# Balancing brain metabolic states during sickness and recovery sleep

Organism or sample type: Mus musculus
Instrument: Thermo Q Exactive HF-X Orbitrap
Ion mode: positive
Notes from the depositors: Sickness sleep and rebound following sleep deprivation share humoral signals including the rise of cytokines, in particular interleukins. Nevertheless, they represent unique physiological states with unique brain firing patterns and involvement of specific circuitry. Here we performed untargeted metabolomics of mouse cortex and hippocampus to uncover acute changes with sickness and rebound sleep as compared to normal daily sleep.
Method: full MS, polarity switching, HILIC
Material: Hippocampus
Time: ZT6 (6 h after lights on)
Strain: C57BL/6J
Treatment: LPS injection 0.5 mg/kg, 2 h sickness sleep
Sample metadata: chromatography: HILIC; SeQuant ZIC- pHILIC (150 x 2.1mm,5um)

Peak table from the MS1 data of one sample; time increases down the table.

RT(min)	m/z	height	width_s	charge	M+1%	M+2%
7.15	166.072	1.3e6	14	-	-	-
7.15	367.143	6.3e5	10	-	-	-
7.17	122.084	2.1e6	3	-	-	-
7.17	214.099	1.3e6	159	-	-	-
7.17	212.101	1.3e6	11	-	-	-
7.17	356.217	3.2e5	10	-	-	-
7.19	160.097	2.7e6	8	1	7	-
7.19	162.076	1.4e6	17	-	-	-
7.19	83.060	6.5e5	14	-	-	-
7.19	124.103	3.9e5	7	-	-	-
7.19	378.132	3.4e5	11	-	-	-
7.21	70.065	4.2e5	6	-	-	-
7.21	335.110	3.1e5	8	-	-	-
7.23	128.107	5.2e6	29	-	-	-
7.23	126.066	3.4e5	18	-	-	-
7.24	212.089	1.1e6	34	-	-	-
7.24	282.146	7.9e5	9	-	-	-
7.24	175.058	6.9e5	10	-	-	-
7.24	155.010	6.1e5	8	-	-	-
7.24	116.060	4.4e5	6	-	-	-
7.24	258.108	4.0e5	11	-	-	-
7.26	124.087	4.4e6	6	-	-	-
7.26	75.076	3.4e6	3	-	-	-
7.28	116.080	1.5e6	5	-	-	-
7.32	116.060	2.5e6	11	1	7	-
7.32	124.097	2.2e6	21	-	-	-
7.32	116.068	1.8e6	7	-	-	-
7.32	116.067	1.1e6	9	-	-	-
7.32	116.082	5.4e5	8	-	-	-
7.32	122.088	4.7e5	11	-	-	-
7.34	135.101	2.8e6	163	-	-	-
7.34	122.095	2.0e6	8	-	-	-
7.34	122.074	1.3e6	6	-	-	-
7.34	240.109	7.2e5	14	-	-	-
7.34	447.117	3.4e5	9	-	-	-
7.36	121.087	1.7e6	10	-	-	-
7.36	327.158	1.6e6	11	1	16	-
7.36	333.172	1.0e6	10	-	-	-
7.38	198.089	2.4e6	16	1	10	-
7.38	204.123	1.3e6	5	-	-	-
7.38	237.147	8.3e5	7	-	-	-
7.38	231.134	5.8e5	9	-	-	-
7.38	112.087	5.6e5	9	-	-	-
7.38	137.046	4.8e5	9	-	-	-
7.38	243.161	3.3e5	7	-	-	-
7.38	157.097	3.1e5	12	-	-	-
7.39	141.999	1.0e6	9	-	-	-
7.41	162.112	6.0e6	5	-	-	-
7.41	122.095	2.0e6	7	-	-	-
7.41	134.117	6.1e5	28	-	-	-
7.43	231.170	3.1e6	10	1	12	-
7.43	213.015	6.3e5	9	-	-	-
7.45	146.081	5.2e6	7	1	5	-
7.45	122.096	4.7e5	6	-	-	-
7.45	230.042	3.4e5	9	-	-	-
7.47	190.144	1.1e6	12	1	14	-
7.47	147.076	4.8e5	14	-	-	-
7.47	164.995	2.9e5	9	-	-	-
7.49	192.065	2.2e6	10	1	10	-
7.49	391.960	3.7e5	26	-	-	-
7.51	146.060	4.8e5	10	-	-	-
7.51	313.983	4.0e5	16	-	-	-
7.51	228.086	2.8e5	10	-	-	-
7.53	163.116	3.4e6	5	-	-	-
7.53	189.123	2.8e6	5	-	-	-
7.53	119.085	3.0e5	87	-	-	-
7.55	199.036	1.5e6	9	-	-	-
7.55	162.076	4.4e5	9	-	-	-
7.56	130.050	2.9e6	20	-	-	-
7.56	160.133	2.6e6	6	-	-	-
7.58	162.095	1.3e6	5	-	-	-
7.58	203.052	7.1e5	11	-	-	-
7.58	786.163	4.3e5	10	-	-	-
7.60	189.123	4.1e6	7	1	8	-
7.60	247.165	3.5e6	11	1	12	-
7.60	162.128	1.8e6	6	-	-	-
7.60	143.081	1.0e6	10	-	-	-
7.60	306.080	5.3e5	8	-	-	-
7.60	190.082	4.3e5	12	-	-	-
7.60	84.081	3.7e5	11	-	-	-
7.60	228.107	2.8e5	11	-	-	-
7.62	128.107	4.6e6	35	-	-	-
7.62	162.108	3.4e6	6	-	-	-
7.62	224.128	2.5e6	81	-	-	-
7.62	145.099	1.4e6	3	-	-	-
7.62	247.129	5.3e5	12	-	-	-
7.62	158.092	4.0e5	6	-	-	-
7.62	104.068	2.8e5	21	-	-	-
7.64	212.068	6.2e5	16	-	-	-
7.66	162.124	8.6e5	9	-	-	-
7.66	162.101	6.7e5	8	-	-	-
7.66	198.097	4.3e5	11	-	-	-
7.66	350.120	3.6e5	11	-	-	-
7.68	177.054	9.9e5	73	-	-	-
7.68	204.123	5.0e5	14	-	-	-
7.68	112.087	4.7e5	11	-	-	-
7.68	133.061	4.1e5	14	-	-	-
7.68	182.062	3.6e5	12	-	-	-
7.68	464.143	3.6e5	24	-	-	-
7.68	129.127	3.0e5	6	-	-	-
7.68	226.107	3.0e5	59	-	-	-
7.70	123.044	5.4e6	11	-	-	-
7.70	147.044	2.3e6	10	1	7	-
7.70	95.049	1.2e6	9	-	-	-
7.70	103.039	1.2e6	11	-	-	-
7.70	275.134	1.2e6	11	1	18	-
7.70	212.100	1.2e6	36	-	-	-
7.70	212.070	1.1e6	33	-	-	-
7.70	428.131	1.1e6	8	-	-	-
7.70	194.117	1.0e6	68	-	-	-
7.70	430.137	7.9e5	7	-	-	-
7.70	173.021	7.2e5	8	-	-	-
7.70	393.168	5.7e5	10	-	-	-
7.70	213.092	5.5e5	64	-	-	-
7.70	161.514	5.1e5	6	-	-	-
7.70	219.134	4.5e5	9	-	-	-
7.70	325.034	4.2e5	11	-	-	-
7.70	234.108	3.8e5	6	-	-	-
7.70	214.102	3.8e5	10	-	-	-
7.70	166.107	3.0e5	20	-	-	-
7.71	144.065	4.4e6	10	1	8	-
7.71	124.087	4.2e6	14	-	-	-
7.71	125.051	3.0e6	10	-	-	-
7.71	91.054	2.2e6	14	1	14	-
7.71	102.091	2.1e6	11	-	-	-
7.71	98.984	2.1e6	11	-	-	-
7.71	121.056	1.6e6	10	-	-	-
7.71	269.039	1.6e6	9	-	-	-
7.71	438.158	1.5e6	7	-	-	-
7.71	134.081	9.8e5	19	-	-	-
7.71	93.061	7.4e5	10	-	-	-
7.71	118.065	6.2e5	12	-	-	-
7.71	162.714	5.0e5	9	-	-	-
7.71	140.011	4.4e5	8	-	-	-
7.71	365.161	3.8e5	7	-	-	-
7.71	195.123	3.8e5	63	-	-	-
7.71	194.112	3.8e5	11	-	-	-
7.73	167.061	5.8e6	11	1	10	-
7.73	130.067	4.9e6	7	-	-	-
7.73	191.105	4.2e6	7	-	-	-
7.73	122.081	3.9e6	20	-	-	-
7.73	162.109	3.7e6	9	1	7	-
7.73	127.076	2.7e6	10	-	-	-
7.73	119.049	2.3e6	11	1	10	-
7.73	98.078	1.1e6	11	-	-	-
7.73	315.158	8.5e5	45	-	-	-
7.73	373.181	7.5e5	7	-	-	-
7.73	97.056	7.0e5	9	-	-	-
7.73	144.096	6.9e5	10	-	-	-
7.73	80.049	5.0e5	149	-	-	-
7.73	85.028	4.1e5	16	-	-	-
7.73	375.188	4.0e5	7	-	-	-
7.75	156.074	2.1e6	8	-	-	-
7.75	149.051	1.1e6	11	-	-	-
7.75	115.086	6.4e5	10	-	-	-
7.75	162.105	6.3e5	12	-	-	-
7.75	121.065	5.4e5	10	-	-	-
7.75	403.195	5.3e5	9	-	-	-
7.75	182.076	5.1e5	7	-	-	-
7.75	124.047	4.9e5	10	-	-	-
7.75	87.044	3.9e5	14	-	-	-
7.75	395.175	3.6e5	10	-	-	-
7.75	383.209	3.5e5	8	-	-	-
7.75	363.154	3.2e5	6	-	-	-
7.75	217.179	2.9e5	59	-	-	-
7.75	123.071	2.8e5	9	-	-	-
7.75	137.060	2.8e5	10	-	-	-
7.77	101.069	1.1e6	11	-	-	-
7.77	192.087	6.4e5	10	-	-	-
7.77	192.114	5.5e5	8	-	-	-
7.77	279.118	4.5e5	19	-	-	-
7.77	196.080	4.4e5	136	-	-	-
7.77	168.069	4.1e5	62	-	-	-
7.77	183.078	3.6e5	10	-	-	-
7.77	153.091	2.9e5	38	-	-	-
7.79	276.144	2.6e6	10	1	12	-
7.79	172.169	1.2e6	23	-	-	-
7.79	202.180	1.1e6	21	-	-	-
7.79	101.071	5.3e5	55	-	-	-
7.79	182.086	3.7e5	9	-	-	-
7.79	212.078	2.9e5	6	-	-	-
7.81	344.090	4.4e5	9	-	-	-
7.81	134.117	3.8e5	17	-	-	-
7.81	212.106	3.2e5	12	-	-	-
7.83	166.053	1.1e6	10	-	-	-
7.83	250.051	7.8e5	78	-	-	-
7.83	225.131	3.3e5	72	-	-	-
7.85	172.067	4.7e6	9	-	-	-
7.85	144.102	5.0e5	11	-	-	-
7.85	147.076	4.4e5	44	-	-	-
7.85	212.105	3.7e5	26	-	-	-
7.88	234.077	3.0e6	79	-	-	-
7.90	148.097	7.9e5	27	-	-	-
7.90	262.128	5.3e5	10	-	-	-
7.92	217.154	9.0e5	10	-	-	-
7.92	313.983	3.7e5	27	-	-	-
7.96	205.068	2.8e6	8	1	5	-
7.96	90.091	1.3e6	14	-	-	-
7.96	398.130	3.7e5	10	-	-	-
7.96	391.960	3.1e5	26	-	-	-
